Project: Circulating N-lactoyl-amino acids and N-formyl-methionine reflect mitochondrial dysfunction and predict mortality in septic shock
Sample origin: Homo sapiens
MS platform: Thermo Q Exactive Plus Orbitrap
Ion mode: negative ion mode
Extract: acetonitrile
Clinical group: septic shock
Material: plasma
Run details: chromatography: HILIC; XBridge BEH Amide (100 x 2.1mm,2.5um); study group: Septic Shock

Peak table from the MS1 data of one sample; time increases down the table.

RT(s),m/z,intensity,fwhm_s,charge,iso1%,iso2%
166,639.314,5.8e4,14,-,-,-
166,348.105,5.8e4,7,-,-,-
166,362.085,4.9e4,7,-,-,-
166,323.098,4.7e4,5,-,-,-
168,346.089,8.7e5,7,1,17,-
168,185.040,7.5e5,25,-,-,-
168,87.045,4.2e5,31,-,-,-
168,247.032,1.8e5,13,-,-,-
168,227.087,1.8e5,17,-,-,-
168,165.092,1.3e5,24,-,-,-
168,224.041,1.2e5,8,-,-,-
168,227.054,1.1e5,16,-,-,-
168,435.152,8.5e4,18,-,-,-
168,329.088,7.6e4,7,-,-,-
168,233.104,6.9e4,10,-,-,-
168,391.062,5.4e4,5,-,-,-
169,143.108,6.6e5,23,1,9,-
169,117.051,3.2e5,16,-,-,-
169,119.060,3.1e5,25,-,-,-
169,207.051,1.4e5,8,-,-,-
169,145.025,9.3e4,20,-,-,-
169,140.041,9.2e4,24,-,-,-
169,129.030,6.3e4,8,-,-,-
169,537.198,6.3e4,23,-,-,-
169,294.034,6.2e4,7,-,-,-
169,210.088,5.7e4,7,-,-,-
169,559.180,5.5e4,24,-,-,-
169,363.076,4.5e4,17,-,-,-
170,249.062,6.0e5,12,1,12,-
170,159.077,5.8e5,11,-,-,-
170,163.061,3.0e5,10,-,-,-
170,252.072,2.9e5,10,-,-,-
170,432.151,2.6e5,19,1,20,-
170,279.109,2.6e5,10,-,-,-
170,169.012,2.5e5,22,-,-,-
170,196.047,9.0e4,11,-,-,-
170,219.099,7.9e4,11,-,-,-
170,349.243,6.1e4,14,-,-,-
170,230.064,5.6e4,11,-,-,-
170,454.133,4.5e4,7,-,-,-
171,340.104,7.9e5,7,-,-,-
171,223.082,1.4e5,10,-,-,-
171,436.136,1.4e5,7,-,-,-
171,251.077,1.2e5,10,-,-,-
171,281.124,5.6e4,7,-,-,-
171,254.087,4.4e4,10,-,-,-
172,83.025,1.0e6,34,-,-,-
172,178.042,8.4e5,7,-,-,-
172,117.060,3.6e5,24,-,-,-
172,199.059,1.2e5,18,-,-,-
172,368.075,9.2e4,18,-,-,-
172,576.181,9.1e4,16,-,-,-
172,117.063,8.0e4,20,-,-,-
172,156.001,5.3e4,25,-,-,-
174,363.095,1.2e6,19,1,18,-
174,85.005,8.9e5,13,-,-,-
174,229.002,6.0e5,23,-,-,-
174,99.009,5.4e5,17,-,-,-
174,352.079,1.7e5,24,-,-,-
174,195.054,1.2e5,11,-,-,-
174,558.198,1.2e5,13,1,44,-
174,446.133,1.0e5,11,-,-,-
174,338.136,9.8e4,7,-,-,-
174,99.045,9.7e4,33,-,-,-
174,638.189,8.8e4,14,-,-,-
174,389.076,8.8e4,19,-,-,-
174,266.067,7.7e4,12,-,-,-
174,627.365,6.4e4,17,-,-,-
174,160.081,6.2e4,7,-,-,-
174,241.047,5.8e4,7,-,-,-
174,234.081,5.1e4,22,-,-,-
174,371.085,5.0e4,7,-,-,-
175,379.091,1.1e6,18,1,18,-
175,548.214,5.3e5,18,1,34,-
175,288.049,4.6e5,14,1,14,-
175,178.130,3.4e5,4,-,-,-
175,84.009,3.0e5,19,-,-,-
175,277.976,2.9e5,19,-,-,-
175,291.059,2.4e5,12,-,-,-
175,283.962,1.8e5,23,-,-,-
175,185.033,1.6e5,24,-,-,-
175,141.044,1.6e5,25,-,-,-
175,90.022,1.3e5,11,-,-,-
175,157.051,9.9e4,22,-,-,-
175,580.131,9.7e4,17,-,-,-
175,217.089,8.5e4,10,-,-,-
175,176.762,8.2e4,12,-,-,-
175,114.936,7.2e4,17,-,-,-
175,267.091,7.2e4,35,-,-,-
175,269.077,5.0e4,6,-,-,-
175,119.068,4.8e4,18,-,-,-
176,121.029,1.2e6,28,-,-,-
176,570.196,2.9e5,19,1,35,-
176,424.152,2.7e5,12,1,25,-
176,71.050,2.0e5,28,-,-,-
176,142.051,1.5e5,19,-,-,-
176,296.114,1.4e5,13,-,-,-
176,395.065,1.2e5,17,-,-,-
176,300.039,1.0e5,40,-,-,-
176,92.026,9.2e4,48,-,-,-
176,90.015,9.0e4,21,-,-,-
176,532.218,8.6e4,11,-,-,-
176,178.016,7.8e4,7,-,-,-
176,516.292,6.3e4,6,-,-,-
176,304.023,5.8e4,13,-,-,-
176,90.047,5.8e4,5,-,-,-
176,373.079,5.0e4,8,-,-,-
177,186.041,6.0e5,18,-,-,-
177,133.051,4.1e5,24,-,-,-
177,177.971,3.7e5,10,1,12,-
177,447.085,1.7e5,11,-,-,-
177,117.014,1.4e5,8,-,-,-
177,178.069,9.0e4,7,-,-,-
177,616.207,6.2e4,11,-,-,-
177,89.991,5.9e4,7,-,-,-
177,148.070,4.8e4,14,-,-,-
178,147.030,2.2e5,33,-,-,-
178,178.077,2.1e5,11,-,-,-
178,178.129,1.9e5,14,-,-,-
178,91.040,1.7e5,10,-,-,-
178,178.023,1.3e5,11,-,-,-
178,145.051,1.2e5,7,-,-,-
178,364.086,1.2e5,19,-,-,-
178,649.347,1.1e5,17,-,-,-
178,263.067,6.7e4,12,-,-,-
178,318.096,6.5e4,17,-,-,-
178,166.087,5.3e4,7,-,-,-
178,639.193,5.0e4,13,-,-,-
178,118.062,4.5e4,5,-,-,-
178,120.045,4.4e4,16,-,-,-
180,101.061,1.2e6,18,-,-,-
180,284.089,3.0e5,11,-,-,-
180,91.030,2.7e5,43,-,-,-
180,463.147,9.7e4,11,-,-,-
180,281.089,8.9e4,13,-,-,-
181,178.133,2.5e5,7,-,-,-
181,460.147,2.1e5,10,-,-,-
181,526.248,1.1e5,11,-,-,-
181,122.033,1.0e5,29,-,-,-
181,366.094,7.5e4,11,-,-,-
181,651.252,6.9e4,7,-,-,-
181,757.272,6.5e4,12,-,-,-
181,324.023,6.3e4,12,-,-,-
181,310.031,5.7e4,17,-,-,-
181,140.042,5.6e4,8,-,-,-
181,184.045,5.6e4,7,-,-,-
181,453.070,4.9e4,10,-,-,-
181,135.020,4.5e4,10,-,-,-
182,85.005,1.1e6,10,-,-,-
182,83.025,1.1e6,16,-,-,-
182,262.620,4.1e5,16,2,38,-
182,149.047,3.3e5,11,-,-,-
182,341.110,2.9e5,11,1,15,-
182,172.958,7.5e4,12,-,-,-
182,135.057,5.6e4,31,-,-,-
182,295.807,4.9e4,11,-,-,-
182,120.057,4.7e4,8,-,-,-
183,116.929,3.3e5,11,-,-,-
183,124.002,2.2e5,34,-,-,-
183,276.028,6.9e4,10,-,-,-
183,466.132,5.8e4,13,-,-,-
183,117.929,4.9e4,8,-,-,-
184,147.066,5.9e5,29,-,-,-
184,177.040,2.5e5,14,-,-,-
184,385.077,2.2e5,19,1,16,-
184,356.099,2.1e5,11,-,-,-
184,382.091,1.7e5,10,-,-,-
184,561.183,1.1e5,17,-,-,-
184,158.021,8.2e4,17,-,-,-
184,454.133,5.0e4,6,-,-,-
186,200.033,7.5e5,17,1,9,-
186,260.054,3.5e5,19,1,19,-
186,360.109,2.0e5,13,-,-,-
186,263.028,1.5e5,19,-,-,-
186,106.041,1.2e5,26,-,-,-
186,262.033,1.0e5,13,-,-,-
186,362.067,9.9e4,14,-,-,-
186,240.026,9.8e4,8,-,-,-
186,109.041,9.7e4,35,-,-,-
186,392.060,9.1e4,8,-,-,-
186,401.073,9.0e4,11,-,-,-
186,362.084,8.1e4,8,-,-,-
186,282.035,7.6e4,14,-,-,-
186,243.039,4.9e4,8,-,-,-
186,583.164,4.6e4,7,-,-,-
186,181.073,4.4e4,8,-,-,-
187,115.015,7.2e4,17,-,-,-
187,177.975,5.7e4,5,-,-,-
188,236.010,1.3e6,5,-,-,-
188,422.121,4.8e5,8,1,22,-
188,263.628,4.1e5,7,2,22,-
188,238.007,4.0e5,5,-,-,-
188,428.105,2.6e5,5,1,42,-
188,303.083,1.0e5,6,-,-,-
188,807.523,7.7e4,6,-,-,-
189,73.030,5.4e5,21,-,-,-
189,96.970,4.1e5,4,-,-,-
189,135.066,4.0e5,7,-,-,-
189,195.087,3.3e5,11,-,-,-
189,239.009,2.9e5,7,-,-,-
